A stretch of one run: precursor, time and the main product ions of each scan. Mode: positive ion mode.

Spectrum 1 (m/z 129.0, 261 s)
83.8 973
110.8 331
111.9 999
128.7 84

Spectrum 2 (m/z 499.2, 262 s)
208.1 66
253.1 385
283.1 191
463.1 652
481.1 999

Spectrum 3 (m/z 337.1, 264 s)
237.1 45
253.0 318
283.1 71
301.0 561
319.1 999

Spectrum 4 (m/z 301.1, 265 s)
158.0 94
172.0 160
207.9 144
221.1 229
225.9 115
238.1 96
253.0 999
256.0 711
265.0 368
283.1 359

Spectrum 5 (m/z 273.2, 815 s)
135.1 26
167.0 46
175.1 68
202.7 36
212.5 32
215.2 165
232.0 161
252.1 45
255.2 476
273.2 999

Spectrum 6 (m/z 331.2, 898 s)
243.1 29
255.4 25
270.3 139
271.3 25
273.1 80
287.0 26
290.0 29
295.1 35
313.1 110
331.1 999

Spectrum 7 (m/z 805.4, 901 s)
305.1 72
365.2 164
643.3 385
644.4 125
743.4 445
744.6 102
761.6 51
787.5 228
788.4 159
805.4 999

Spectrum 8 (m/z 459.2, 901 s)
251.2 221
253.2 160
269.1 867
287.1 424
293.2 64
311.3 52
387.3 106
405.3 518
423.4 999
441.3 290

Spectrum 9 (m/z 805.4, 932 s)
305.1 31
347.0 25
365.2 55
643.4 425
644.5 93
761.4 20
769.3 20
776.1 24
787.3 170
805.4 999

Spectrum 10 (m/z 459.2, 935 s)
251.2 195
253.3 175
269.1 702
287.1 352
293.2 55
359.3 65
387.3 147
405.3 531
423.3 999
441.3 199

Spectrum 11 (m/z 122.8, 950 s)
81.1 126
81.9 999
95.0 109
122.9 134

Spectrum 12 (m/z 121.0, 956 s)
79.0 56
92.8 561
105.0 249
120.9 999

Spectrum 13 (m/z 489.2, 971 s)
281.1 147
299.1 329
317.1 999
417.2 82
435.3 89
453.3 147
471.3 60

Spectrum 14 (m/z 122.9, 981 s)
81.1 117
81.8 999
94.9 102
101.8 56
102.5 51
122.9 160

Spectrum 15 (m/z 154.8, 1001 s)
94.8 742
96.9 126
109.0 158
110.9 70
113.1 69
113.7 190
122.9 92
124.9 999
126.9 589
137.0 252

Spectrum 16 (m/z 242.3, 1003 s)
100.0 61
130.1 53
142.1 668
184.1 384
186.1 999
242.2 240

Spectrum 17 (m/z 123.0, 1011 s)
81.0 103
81.8 999
94.9 114
122.9 228

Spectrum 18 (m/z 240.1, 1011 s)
81.0 150
82.9 203
94.9 498
108.9 999
123.0 327
164.9 102
183.0 754
199.0 101
222.0 70
240.1 643

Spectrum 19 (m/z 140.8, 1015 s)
80.9 123
96.9 119
98.8 222
99.8 999
108.9 438
112.0 114
112.9 256
119.7 155
122.9 492
140.9 101

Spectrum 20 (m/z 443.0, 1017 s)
251.0 83
253.1 129
271.3 80
311.1 90
329.1 95
366.5 88
371.4 116
389.2 285
407.3 999
425.3 770

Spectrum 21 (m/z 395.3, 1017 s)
167.0 404
279.1 207
301.0 310
305.0 999
314.2 205
335.3 444
337.2 237
359.2 250
377.2 362
386.1 220

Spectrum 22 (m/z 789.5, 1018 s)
305.1 89
347.1 68
365.2 236
627.3 324
628.4 99
661.4 36
669.4 50
745.8 23
772.5 28
789.4 999

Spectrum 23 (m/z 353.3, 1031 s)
195.1 176
223.0 230
235.1 156
265.0 192
279.2 164
293.1 217
295.1 346
307.1 126
317.3 351
335.2 999

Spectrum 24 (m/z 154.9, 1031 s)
94.8 770
96.8 151
108.9 124
110.9 69
112.9 40
113.8 176
122.9 85
124.9 999
126.9 487
136.9 191

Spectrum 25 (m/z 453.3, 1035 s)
167.0 517
217.0 179
225.0 214
243.1 220
301.1 376
359.3 999
365.3 164
395.2 198
417.3 214
435.3 323

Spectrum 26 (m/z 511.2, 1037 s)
167.0 294
225.0 340
243.1 268
283.0 276
301.2 442
359.1 470
417.3 999
451.2 203
475.4 234
493.3 198

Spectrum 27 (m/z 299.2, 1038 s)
99.0 488
225.1 350
227.0 183
238.1 379
240.5 206
254.1 495
258.1 745
262.2 209
268.4 294
281.1 999

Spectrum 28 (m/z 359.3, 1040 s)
108.9 197
126.9 170
139.0 296
167.0 999
225.0 514
227.2 395
243.1 197
283.1 144
298.2 290
341.2 182

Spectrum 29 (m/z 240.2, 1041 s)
80.8 93
82.9 189
94.8 890
108.9 886
123.0 311
165.1 166
183.0 999
199.0 145
222.0 192
240.2 873

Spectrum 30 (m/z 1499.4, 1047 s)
738.9 629
914.2 339
1002.0 368
1047.4 570
1076.3 349
1309.6 330
1323.6 567
1465.1 601
1480.5 592
1499.6 999

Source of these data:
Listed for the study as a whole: Echinacea purpurea, Withania somnifera, Actaea racemosa
MS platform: LTQ XL
Material: commercial supplement
Dataset: Analysis of botanicals and botanical supplements by LC-MS/MS-based molecular networking: approaches for annotating plant metabolites and authentication
